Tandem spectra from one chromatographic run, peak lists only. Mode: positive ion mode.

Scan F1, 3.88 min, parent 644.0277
223.160=33 252.897=34 260.047=38 304.192=45 358.033=38 407.066=43 415.321=35 433.322=54 471.296=34 498.217=37 561.491=34 602.028=41 624.762=40 641.009=100

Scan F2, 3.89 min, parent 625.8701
212.917=6 243.941=9 245.936=19 246.922=8 247.931=7 248.916=6 269.936=6 287.948=9 331.954=10 540.009=12 541.009=6 622.029=65 623.032=100 624.033=20

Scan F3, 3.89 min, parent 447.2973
154.050=5 187.069=4 201.061=6 226.064=5 267.067=4 269.082=5 270.080=7 285.073=4 339.086=5 410.130=6 428.132=100 429.138=30 445.159=47 447.292=38

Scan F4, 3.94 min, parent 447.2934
126.055=5 201.058=7 239.036=4 262.111=4 267.065=10 321.079=8 322.077=4 410.120=10 412.035=4 428.133=100 429.137=34 444.999=3 445.162=35 447.293=39

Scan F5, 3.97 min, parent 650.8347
179.001=45 194.012=45 217.133=66 229.211=45 245.021=45 245.131=76 261.167=45 319.204=63 346.934=48 364.053=49 548.527=48 618.286=69 640.988=46 650.834=100

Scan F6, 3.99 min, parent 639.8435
120.081=100 205.096=15 217.132=31 233.128=27 245.125=27 279.168=32 318.143=19 336.191=14 473.239=16 560.803=16 574.293=22 574.796=25 596.305=84 597.310=18

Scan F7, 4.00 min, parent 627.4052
206.959=14 229.151=17 229.185=11 245.933=20 251.159=23 289.945=11 290.891=11 363.107=11 432.877=17 543.012=12 587.422=14 624.031=100 625.035=33 627.396=32

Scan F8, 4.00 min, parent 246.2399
106.089=3 129.059=4 149.072=3 155.139=3 176.932=3 189.005=7 209.950=3 217.030=3 219.012=3 222.938=3 228.232=10 229.240=4 242.132=4 246.243=100

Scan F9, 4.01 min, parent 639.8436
86.095=22 120.080=100 132.102=23 177.103=29 217.133=39 233.128=34 279.170=18 318.144=31 336.189=18 344.196=17 473.237=33 500.760=29 596.305=64 597.309=28

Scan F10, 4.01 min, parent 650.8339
98.062=11 126.058=12 189.007=11 217.135=30 245.132=23 325.083=13 337.108=38 338.113=18 339.220=15 443.921=15 568.286=16 584.690=13 645.319=12 650.839=100

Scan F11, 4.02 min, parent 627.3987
167.092=7 183.146=10 227.940=7 229.154=26 246.922=11 254.927=7 310.943=7 377.273=10 397.310=7 479.988=7 623.953=9 623.984=10 624.035=100 625.032=24

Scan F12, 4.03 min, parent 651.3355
120.075=18 217.133=22 245.127=22 260.162=19 337.106=46 358.208=21 465.243=19 501.771=19 559.570=17 568.272=26 570.269=19 618.286=20 636.099=20 651.332=100

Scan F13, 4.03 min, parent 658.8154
86.095=10 340.968=11 358.138=10 396.425=12 412.231=12 429.721=12 522.251=10 522.993=11 532.358=13 544.610=10 572.042=18 609.974=10 622.250=12 658.819=100

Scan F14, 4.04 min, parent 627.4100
211.146=13 229.157=39 247.934=14 265.942=11 325.235=13 395.970=13 433.331=12 530.997=12 540.013=19 540.784=13 596.332=14 624.037=100 625.044=32 627.409=42

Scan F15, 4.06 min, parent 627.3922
229.156=20 251.148=6 336.214=7 364.018=5 364.231=7 394.974=6 518.770=5 542.006=11 546.784=5 560.022=6 572.930=6 623.021=8 624.032=100 625.040=10

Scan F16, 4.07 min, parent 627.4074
208.056=11 211.149=17 229.125=16 229.155=63 251.145=16 467.242=12 478.006=13 498.497=13 508.486=14 542.019=17 560.016=21 624.034=100 624.995=16 625.039=19

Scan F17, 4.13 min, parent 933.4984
217.136=88 245.124=38 246.132=34 319.236=21 340.165=20 344.197=53 412.284=49 413.286=29 465.893=21 466.320=20 473.235=30 489.286=18 868.954=18 933.502=100

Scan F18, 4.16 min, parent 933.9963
217.134=62 245.129=64 246.131=10 340.165=11 344.194=24 376.183=10 412.284=11 430.292=13 431.304=9 466.312=21 473.239=21 474.249=10 683.378=11 934.007=100

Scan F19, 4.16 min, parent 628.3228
120.083=11 161.136=11 217.130=14 229.156=11 399.331=37 417.330=16 418.340=10 453.354=10 538.255=14 539.244=9 583.268=9 600.288=11 625.813=12 628.326=100

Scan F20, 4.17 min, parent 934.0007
217.133=45 245.130=51 246.121=6 247.144=6 326.173=7 340.159=9 344.195=16 425.254=6 473.241=18 570.295=8 683.379=7 811.906=6 923.011=6 933.999=100

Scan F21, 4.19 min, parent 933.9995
120.081=6 217.134=46 218.136=9 219.145=9 226.114=6 245.128=50 344.197=14 437.215=4 473.244=11 570.293=7 584.338=9 683.382=7 923.500=5 934.001=100

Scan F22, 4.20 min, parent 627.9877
120.080=24 217.130=28 245.126=16 381.316=25 399.330=15 400.208=9 400.329=11 417.332=11 512.249=9 527.240=9 575.359=12 624.034=11 626.311=11 627.988=100

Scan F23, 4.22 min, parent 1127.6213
147.075=29 183.148=39 211.143=34 218.112=31 245.130=43 344.197=23 428.251=100 429.256=30 437.216=23 541.351=18 550.296=18 683.376=22 800.909=25 1127.614=66

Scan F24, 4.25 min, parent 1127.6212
147.080=19 183.148=28 211.143=35 217.137=17 282.176=23 340.157=16 341.163=16 344.201=23 428.255=100 429.248=33 453.252=19 473.246=36 683.384=18 1127.617=61

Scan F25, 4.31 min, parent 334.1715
138.971=27 149.058=82 180.018=29 246.156=100 251.010=50 273.124=29 274.150=29 290.118=44 294.117=41 294.676=32 294.918=29 301.969=29 316.098=29 316.176=32

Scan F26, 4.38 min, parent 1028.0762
229.154=100 230.157=32 298.876=13 340.161=23 342.243=13 403.661=19 453.263=15 454.253=20 473.246=18 579.300=14 680.474=15 684.371=15 856.975=28 1028.087=41

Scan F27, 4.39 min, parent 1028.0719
200.137=16 217.130=15 226.119=25 229.155=100 230.157=32 340.165=17 342.246=21 566.344=15 683.409=17 794.499=17 913.519=17 914.017=15 914.995=24 1028.068=45

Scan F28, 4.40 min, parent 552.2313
181.948=9 192.963=10 250.079=11 413.239=37 414.243=13 431.249=29 432.241=11 437.234=9 493.193=28 509.375=10 511.206=30 525.579=10 529.214=100 530.228=17

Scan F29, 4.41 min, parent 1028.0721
226.123=9 229.154=100 231.161=9 245.128=15 312.161=10 344.199=9 368.163=9 437.224=9 794.484=11 795.497=11 913.498=11 913.968=9 914.505=13 1028.062=23

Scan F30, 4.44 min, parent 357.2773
106.072=13 121.068=13 142.005=10 147.120=12 161.132=15 162.204=9 215.180=30 217.186=17 247.167=11 255.130=11 280.259=9 306.094=11 355.268=43 357.275=100

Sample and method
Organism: Homo sapiens
Instrument: impact
Study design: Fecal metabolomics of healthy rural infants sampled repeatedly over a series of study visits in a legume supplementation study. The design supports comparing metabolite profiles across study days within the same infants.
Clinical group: healthy
Method: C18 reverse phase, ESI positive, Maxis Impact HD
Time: day 0
Material: feces
Extract: ethanol-water (9:1)
Data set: Malawi Legume Study
